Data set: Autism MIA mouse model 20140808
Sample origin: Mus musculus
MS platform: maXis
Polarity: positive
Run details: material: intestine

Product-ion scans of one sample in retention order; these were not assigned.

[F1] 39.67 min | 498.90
**++++ (> 60 %)** 497.33 226.95
**+++ (25–60 %)** 496.82 496.31 266.30 497.38 284.39
**++ (5–25 %)** 294.94 227.96 184.08

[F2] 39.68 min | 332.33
**++++ (> 60 %)** 332.33
**+++ (25–60 %)** 240.27 125.98
**++ (5–25 %)** 328.21 235.11 241.28 267.21 330.21 332.21 263.57

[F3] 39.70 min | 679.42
**++++ (> 60 %)** 679.42
**++ (5–25 %)** 677.47 226.96 679.51 676.43 677.36 135.00 533.51 679.54 341.26

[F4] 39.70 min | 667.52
**++++ (> 60 %)** 665.51 667.52 664.50
**+++ (25–60 %)** 430.92 488.66 647.43 667.59 406.46 664.44 390.61

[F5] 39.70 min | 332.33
**++++ (> 60 %)** 332.33 240.29
**+++ (25–60 %)** 154.23 176.53 265.97 277.90 198.97 330.24 332.20 332.17

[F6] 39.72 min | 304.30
**++++ (> 60 %)** 304.30
**+++ (25–60 %)** 212.24
**++ (5–25 %)** 115.50 158.97 211.38 213.59 304.19 178.99 48.61 243.14

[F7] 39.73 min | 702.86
**++++ (> 60 %)** 226.95 430.91
**+++ (25–60 %)** 391.18 702.57 702.54 588.39 210.83 698.49 158.96 340.31

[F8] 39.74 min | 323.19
**++++ (> 60 %)** 323.19
**+++ (25–60 %)** 323.26
**++ (5–25 %)** 146.65 274.67 184.89 79.76 323.14 126.10 321.28 251.29

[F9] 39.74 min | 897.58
**++++ (> 60 %)** 897.58
**+++ (25–60 %)** 88.77 834.65 784.54 146.98 694.83 617.36 729.53 849.12 406.30

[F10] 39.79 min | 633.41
**++++ (> 60 %)** 633.42 362.93 226.95
**+++ (25–60 %)** 631.44 633.49 631.38 183.10 184.07 598.40 222.04

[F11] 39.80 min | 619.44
**++++ (> 60 %)** 619.44 617.43
**+++ (25–60 %)** 616.51 346.71 301.22 617.49 617.31 617.87 159.00 467.26

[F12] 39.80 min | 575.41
**++++ (> 60 %)** 575.41
**+++ (25–60 %)** 572.36 487.37 421.22 573.52 209.88 437.71 423.96 448.21 505.27

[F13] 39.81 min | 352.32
**++++ (> 60 %)** 335.30
**+++ (25–60 %)** 352.32 109.10
**++ (5–25 %)** 98.11 263.26 350.21 112.06 285.00 149.09 133.10

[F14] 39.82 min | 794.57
**++++ (> 60 %)** 653.55 655.58 792.56 654.54 794.57 323.19
**+++ (25–60 %)** 164.01 47.63 184.08 790.55

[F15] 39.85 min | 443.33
**++++ (> 60 %)** 443.33 374.31 441.30
**+++ (25–60 %)** 377.26 373.21 441.27
**++ (5–25 %)** 98.43 421.75 129.98 341.16

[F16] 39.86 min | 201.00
**++++ (> 60 %)** 150.97 132.96 148.98 199.01 158.97 130.96 201.01
**+++ (25–60 %)** 160.97 152.99 127.33

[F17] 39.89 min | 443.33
**++++ (> 60 %)** 373.21
**+++ (25–60 %)** 443.33 441.28
**++ (5–25 %)** 374.22 441.39 409.82 441.78 373.08 397.30 375.21

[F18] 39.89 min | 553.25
**++++ (> 60 %)** 550.63 553.26
**+++ (25–60 %)** 551.36 551.63 550.35 373.22 227.04
**++ (5–25 %)** 268.30 188.16 377.28

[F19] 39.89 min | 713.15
**++++ (> 60 %)** 373.21 577.53 419.30 642.50 374.30
**+++ (25–60 %)** 641.51 509.19 158.72 521.50 226.95

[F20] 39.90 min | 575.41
**++++ (> 60 %)** 575.40 373.21
**+++ (25–60 %)** 509.19 510.20 573.44 374.21
**++ (5–25 %)** 573.51 522.34 376.27 362.63

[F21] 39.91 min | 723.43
**++++ (> 60 %)** 373.21
**+++ (25–60 %)** 723.44 374.31 721.47 374.22 375.30
**++ (5–25 %)** 375.21 84.22 269.16 356.97

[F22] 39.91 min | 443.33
**++++ (> 60 %)** 373.21
**+++ (25–60 %)** 443.33
**++ (5–25 %)** 441.27 374.22 441.31 441.21 300.14 223.05 412.30 347.19

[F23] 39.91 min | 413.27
**++++ (> 60 %)** 413.27
**+++ (25–60 %)** 411.30 86.92 229.12 411.27 353.26 411.17 413.33 319.30 413.14

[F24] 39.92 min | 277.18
**++++ (> 60 %)** 277.14
**+++ (25–60 %)** 277.18 247.12 136.98 277.20 234.13 179.96
**++ (5–25 %)** 187.14 256.06 214.01

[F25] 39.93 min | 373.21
**++++ (> 60 %)** 373.21
**+ (≤ 5 %)** 86.38 162.99 125.10 309.30 256.66 237.34 192.44 216.68 141.08

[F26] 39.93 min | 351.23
**++++ (> 60 %)** 351.23 335.30
**+++ (25–60 %)** 349.18 307.30 349.21 84.88
**++ (5–25 %)** 129.13 209.19 293.09 212.20

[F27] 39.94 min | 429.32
**++++ (> 60 %)** 429.31
**+++ (25–60 %)** 427.25
**++ (5–25 %)** 426.78 382.48 213.01 139.09 426.30 180.87 429.43 166.93

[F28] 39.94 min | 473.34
**++++ (> 60 %)** 473.35
**++ (5–25 %)** 473.29 471.33 71.86 295.33 473.24 457.47 200.06 373.23 413.15

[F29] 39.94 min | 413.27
**++++ (> 60 %)** 413.27
**+++ (25–60 %)** 413.15 411.27 343.28 396.30
**++ (5–25 %)** 143.98 154.16 411.17 143.09 375.20

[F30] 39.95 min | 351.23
**++++ (> 60 %)** 351.23 335.29 349.18
**+++ (25–60 %)** 169.12 336.30 334.15
**++ (5–25 %)** 133.10 209.19 331.30 229.24

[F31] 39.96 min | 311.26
**++++ (> 60 %)** 311.26
**+++ (25–60 %)** 309.13
**++ (5–25 %)** 309.21 82.39 174.25 266.29 174.02 129.26 309.25 294.20

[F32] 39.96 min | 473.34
**++++ (> 60 %)** 473.34
**+++ (25–60 %)** 471.32 381.34 388.75 149.14 471.39 153.00
**++ (5–25 %)** 172.12 471.11 473.42

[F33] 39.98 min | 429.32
**++++ (> 60 %)** 429.33
**+++ (25–60 %)** 427.24 137.62
**++ (5–25 %)** 119.38 427.31 144.99 386.37 149.04 312.30 331.29

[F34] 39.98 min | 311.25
**++++ (> 60 %)** 311.25
**+++ (25–60 %)** 309.13
**++ (5–25 %)** 296.30 255.53 135.05 241.08 266.26 309.21 309.30 214.49

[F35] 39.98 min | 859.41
**++++ (> 60 %)** 373.21
**+++ (25–60 %)** 374.22 791.41
**++ (5–25 %)** 859.55 373.25 791.54 859.20 370.42 528.40 427.23

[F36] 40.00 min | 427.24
**++++ (> 60 %)** 427.24
**+++ (25–60 %)** 425.30 427.31 109.10 167.10
**++ (5–25 %)** 322.88 218.09 371.27 229.16 410.94

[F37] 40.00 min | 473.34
**++++ (> 60 %)** 473.34
**+++ (25–60 %)** 181.08 430.12 108.69 278.65 316.20 153.02 335.48 473.16
**++ (5–25 %)** 471.35

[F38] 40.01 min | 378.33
**++++ (> 60 %)** 378.33
**+++ (25–60 %)** 310.21 378.26 375.31 301.64 334.30 304.29 305.26 195.13 121.87

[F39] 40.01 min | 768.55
**++++ (> 60 %)** 766.52 766.54
**+++ (25–60 %)** 768.55 765.51 765.47 367.24
**++ (5–25 %)** 627.52 134.11 267.27 476.80

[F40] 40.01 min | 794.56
**++++ (> 60 %)** 373.21
**+++ (25–60 %)** 791.43 791.54 794.56 792.43 653.54 790.63 792.59 375.24 655.56

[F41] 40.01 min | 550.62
**++++ (> 60 %)** 550.63
**+++ (25–60 %)** 550.36 548.83 374.22
**++ (5–25 %)** 236.14 193.05 548.34 172.12 285.11 423.34

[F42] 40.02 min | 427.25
**++++ (> 60 %)** 427.24
**+++ (25–60 %)** 427.30
**++ (5–25 %)** 425.29 315.12 424.28 370.26 423.96 134.04 149.05 311.31

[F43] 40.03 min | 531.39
**++++ (> 60 %)** 531.38
**++ (5–25 %)** 133.07 529.35 275.10 119.09 204.08 245.14 371.21 488.28 529.81

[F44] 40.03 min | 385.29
**++++ (> 60 %)** 385.30
**+++ (25–60 %)** 383.28 385.26 383.24 383.18
**++ (5–25 %)** 173.09 114.09 131.09 182.99 230.03

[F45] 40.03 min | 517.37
**++++ (> 60 %)** 517.37
**+++ (25–60 %)** 515.36 191.03
**++ (5–25 %)** 199.18 514.38 396.36 365.10 197.23 517.47 219.13

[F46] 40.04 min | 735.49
**++++ (> 60 %)** 735.49 184.07 733.48 667.55
**+++ (25–60 %)** 373.22 665.52 363.26 599.39 733.54 735.58

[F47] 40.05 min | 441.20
**++++ (> 60 %)** 373.21
**++ (5–25 %)** 374.21 441.28 375.22 439.31 265.14 226.96 438.27 441.20 131.09

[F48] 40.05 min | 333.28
**++++ (> 60 %)** 296.10 333.28 333.14 240.27 250.90 331.27 267.95 331.20 291.22 333.34

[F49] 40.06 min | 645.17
**++++ (> 60 %)** 373.21
**+++ (25–60 %)** 509.19 643.40
**++ (5–25 %)** 641.51 281.40 374.21 645.50 203.19 627.59 335.17

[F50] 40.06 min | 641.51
**++++ (> 60 %)** 509.19 373.21
**+++ (25–60 %)** 639.41 641.50 641.41 219.80 153.00 300.29 641.28 50.52

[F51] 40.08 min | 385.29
**++++ (> 60 %)** 385.29
**+++ (25–60 %)** 120.06 181.09 385.22 184.07 284.02
**++ (5–25 %)** 241.82 248.24 383.35 249.29

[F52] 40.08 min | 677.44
**++++ (> 60 %)** 677.45
**+++ (25–60 %)** 674.48 675.54
**++ (5–25 %)** 131.07 352.22 184.08 130.16 242.30 538.54 141.08

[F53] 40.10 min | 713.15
**++++ (> 60 %)** 373.21 577.17
**+++ (25–60 %)** 710.47 642.51 374.20 377.22 509.19 602.73 460.00
**++ (5–25 %)** 158.95

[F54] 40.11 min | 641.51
**++++ (> 60 %)** 373.22 283.26 641.39 641.49
**+++ (25–60 %)** 135.12 274.18 639.92 119.02 639.49 249.23

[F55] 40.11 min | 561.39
**++++ (> 60 %)** 561.40 538.67
**+++ (25–60 %)** 559.14 557.21 559.38 561.47 495.15 169.11 559.82 545.62

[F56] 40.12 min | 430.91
**++++ (> 60 %)** 226.95 429.32
**+++ (25–60 %)** 429.37 428.24 431.28 324.22 158.92 205.11 227.96 429.01

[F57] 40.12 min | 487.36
**++++ (> 60 %)** 487.36
**+++ (25–60 %)** 485.30
**++ (5–25 %)** 484.26 275.10 485.09 484.38 445.26 485.33 446.25 453.30

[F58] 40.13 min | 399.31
**++++ (> 60 %)** 397.30 283.28 286.75 399.30 147.08 338.33 109.10 352.33 391.82 129.99

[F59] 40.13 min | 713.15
**++++ (> 60 %)** 373.22
**+++ (25–60 %)** 509.20 642.51 201.14 713.45 178.12 582.11 490.80 265.96 713.19

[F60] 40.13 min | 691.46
**++++ (> 60 %)** 691.46
**+++ (25–60 %)** 373.21
**++ (5–25 %)** 689.45 226.97 689.53 157.07 180.10 391.15 489.31 524.35
